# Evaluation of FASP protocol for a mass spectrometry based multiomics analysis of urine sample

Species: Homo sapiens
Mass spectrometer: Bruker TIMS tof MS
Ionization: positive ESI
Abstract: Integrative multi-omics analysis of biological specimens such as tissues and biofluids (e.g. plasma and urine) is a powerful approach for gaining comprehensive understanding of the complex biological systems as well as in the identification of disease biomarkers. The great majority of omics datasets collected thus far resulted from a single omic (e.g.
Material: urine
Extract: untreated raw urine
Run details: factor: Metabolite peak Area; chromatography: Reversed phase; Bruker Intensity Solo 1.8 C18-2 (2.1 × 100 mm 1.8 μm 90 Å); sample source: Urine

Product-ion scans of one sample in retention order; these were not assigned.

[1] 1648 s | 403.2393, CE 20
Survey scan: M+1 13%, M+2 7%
> 403.244 100
> 114.957 84
> 184.004 77
> 70.996 14
> 79.886 14
> 146.023 14
> 232.815 14
> 341.405 14

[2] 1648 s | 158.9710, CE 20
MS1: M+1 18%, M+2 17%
> 44.991 100
> 56.941 86
> 71.995 24
> 116.903 24

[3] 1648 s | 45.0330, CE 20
> 40.979 100

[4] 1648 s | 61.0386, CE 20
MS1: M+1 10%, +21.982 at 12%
> 44.013 100
> 40.008 45
> 44.721 45
> 46.977 45

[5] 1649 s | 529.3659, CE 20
> 210.927 100
> 221.161 81
> 165.088 47
> 42.923 17
> 54.071 17
> 146.876 17
> 207.943 17
> 231.895 17
> 232.244 17
> 268.047 17
> 275.243 17
> 279.789 17
> 326.857 17
> 339.914 17
> 354.202 17
> 393.685 17
> 444.788 17
> 459.654 17

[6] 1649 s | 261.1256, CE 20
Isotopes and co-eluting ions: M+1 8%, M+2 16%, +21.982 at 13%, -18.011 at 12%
> 178.982 100
> 161.014 85
> 261.129 55
> 219.977 50
> 134.110 22
> 149.093 22
> 164.842 22

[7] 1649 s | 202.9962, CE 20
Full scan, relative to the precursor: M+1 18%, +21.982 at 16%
> 56.951 100
> 61.038 49
> 114.876 25
> 50.050 17
> 54.001 17
> 104.862 17
> 113.931 17
> 147.184 17
> 190.068 17

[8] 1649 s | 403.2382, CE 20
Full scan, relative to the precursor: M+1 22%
> 180.014 100
> 358.814 52
> 310.153 46
> 403.238 42
> 44.025 14
> 47.017 14
> 85.019 14
> 162.013 14
> 281.896 14
> 314.248 14
> 318.237 14
> 382.142 14
> 385.989 14
> 390.874 14

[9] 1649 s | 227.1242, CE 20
> 58.071 100
> 52.025 70
> 77.037 66
> 57.068 49
> 183.170 35
> 47.912 11
> 81.107 11
> 97.101 11
> 125.020 11
> 153.860 11
> 154.047 11
> 177.218 11
> 179.224 11
> 202.007 11

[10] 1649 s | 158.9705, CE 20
> 56.941 100
> 45.125 17
> 72.572 17
> 79.448 17
> 89.282 17
> 98.395 17
> 104.216 17
> 123.817 17
> 134.194 17
> 141.980 17

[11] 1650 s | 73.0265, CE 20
> 40.623 100
> 48.051 100
> 48.681 100
> 59.768 100
> 62.809 100

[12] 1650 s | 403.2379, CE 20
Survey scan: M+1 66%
> 403.240 100
> 345.231 69
> 78.060 14
> 151.164 14
> 53.084 12
> 78.914 12
> 105.142 12
> 107.998 12
> 156.959 12
> 160.118 12
> 240.767 12
> 244.208 12
> 283.709 12
> 300.954 12
> 326.184 12
> 336.394 12
> 377.049 12
> 378.415 12
> 389.849 12

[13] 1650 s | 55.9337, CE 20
> 55.934 100
> 52.390 11

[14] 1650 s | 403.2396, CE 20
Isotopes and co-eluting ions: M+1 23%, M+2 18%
> 330.865 100
> 403.240 69
> 61.038 64
> 92.984 16
> 140.996 16
> 168.804 16
> 198.796 16
> 293.172 16
> 325.932 16

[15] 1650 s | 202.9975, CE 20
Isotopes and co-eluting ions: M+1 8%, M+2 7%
> 84.958 100
> 40.774 15
> 43.654 15
> 54.680 15
> 58.325 15
> 71.653 15
> 79.146 15
> 89.207 15
> 101.259 15
> 126.285 15
> 146.815 15

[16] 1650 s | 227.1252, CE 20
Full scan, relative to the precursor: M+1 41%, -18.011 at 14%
> 56.963 100
> 102.091 90
> 57.087 18
> 65.947 18
> 98.083 18
> 116.035 18
> 128.149 18
> 138.185 18
> 195.062 18
> 215.868 18

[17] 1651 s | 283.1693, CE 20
> 45.032 100
> 43.053 55
> 57.070 37
> 55.053 33
> 131.079 33
> 59.049 32
> 194.052 30
> 157.155 29
> 46.065 27
> 177.164 26
> 156.979 25
> 164.918 22
> 202.933 20
> 190.161 20
> 256.258 20
> 191.176 16
> 83.020 15
> 79.055 14
> 145.976 14
> 41.055 9

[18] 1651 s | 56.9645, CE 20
> 56.963 100
> 54.745 20
> 49.476 18
> 53.498 18

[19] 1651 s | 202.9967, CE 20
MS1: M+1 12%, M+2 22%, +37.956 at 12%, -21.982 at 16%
> 57.071 100
> 144.992 74
> 100.967 67
> 47.022 20
> 83.109 20
> 112.914 20
> 146.111 20
> 170.056 20

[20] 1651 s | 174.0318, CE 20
> 71.945 100
> 41.907 18
> 60.043 18
> 88.005 18
> 95.118 18
> 98.932 18
> 145.902 18
> 156.031 18

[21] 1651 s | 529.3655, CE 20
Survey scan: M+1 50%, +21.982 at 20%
> 45.032 100
> 133.084 55
> 187.049 54
> 378.023 53
> 321.847 39
> 529.360 34
> 408.080 23
> 47.037 11
> 59.031 11
> 66.982 11
> 67.880 11
> 89.941 11
> 96.901 11
> 121.833 11
> 132.090 11
> 147.009 11
> 152.129 11
> 172.983 11
> 210.124 11
> 233.256 11
> 291.776 11
> 297.783 11
> 305.701 11
> 374.895 11
> 429.703 11
> 430.003 11
> 430.824 11
> 477.652 11
> 505.691 11

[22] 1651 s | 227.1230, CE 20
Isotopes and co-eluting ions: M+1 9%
> 86.084 100
> 165.860 100
> 195.245 100
> 210.186 100
> 217.984 100

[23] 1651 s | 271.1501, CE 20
> 119.027 100
> 45.032 64
> 246.861 61
> 71.970 13
> 84.864 13
> 85.013 13
> 89.088 13
> 100.961 13
> 136.862 13
> 177.848 13
> 181.182 13
> 214.761 13
> 265.017 13

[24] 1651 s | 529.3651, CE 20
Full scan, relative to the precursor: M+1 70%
> 209.119 100
> 264.925 88
> 485.339 67
> 359.196 43
> 165.089 38
> 84.090 21
> 173.207 21
> 183.010 21
> 198.112 21
> 204.013 21
> 212.065 21
> 272.948 21
> 275.309 21
> 277.271 21
> 304.805 21
> 314.184 21
> 340.918 21
> 345.971 21
> 418.150 21
> 437.860 21
> 439.035 21
> 448.508 21
> 485.229 21

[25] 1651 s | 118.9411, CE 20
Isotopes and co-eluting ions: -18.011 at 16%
> 45.303 100
> 46.894 100
> 59.669 100
> 63.122 100
> 63.482 100
> 66.489 100
> 74.523 100
> 80.782 100
> 84.572 100
> 92.197 100
> 96.410 100
> 102.346 100

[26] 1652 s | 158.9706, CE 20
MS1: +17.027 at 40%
> 56.941 100
> 70.957 51
> 55.934 35
> 56.964 34
> 54.945 29
> 58.990 10
> 76.913 10
> 91.042 10
> 124.854 10
> 138.955 10

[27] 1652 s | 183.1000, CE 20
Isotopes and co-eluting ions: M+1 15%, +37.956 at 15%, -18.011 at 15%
> 43.030 100
> 40.454 16
> 45.510 16
> 54.999 16
> 57.909 16
> 67.301 16
> 71.236 16
> 79.440 16
> 92.838 16
> 109.677 16
> 115.524 16
> 123.754 16
> 131.816 16
> 140.355 16
> 142.613 16
> 168.592 16

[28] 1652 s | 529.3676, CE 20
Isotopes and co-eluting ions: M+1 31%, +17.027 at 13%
> 179.102 100
> 247.204 85
> 403.225 63
> 89.060 57
> 376.849 24
> 56.065 20
> 101.073 20
> 119.099 20
> 143.015 20
> 171.062 20
> 176.988 20
> 255.295 20
> 261.749 20
> 266.983 20
> 268.197 20
> 278.305 20
> 321.966 20
> 338.415 20
> 409.251 20
> 441.928 20
> 466.119 20
> 499.040 20

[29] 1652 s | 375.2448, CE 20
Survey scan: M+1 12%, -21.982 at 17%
> 375.244 100
> 230.984 8
> 249.100 3
> 54.939 1
> 57.049 1
> 97.070 1
> 162.013 1
> 195.959 1
> 203.845 1
> 217.924 1
> 234.814 1
> 294.031 1
> 302.346 1
> 317.878 1
> 337.892 1
> 338.137 1

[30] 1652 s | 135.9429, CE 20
> 68.178 100
> 74.838 100
> 80.926 100
> 93.515 100
> 101.259 100
> 102.226 100
> 105.934 100
> 106.361 100
> 119.075 100
> 126.486 100
> 129.482 100
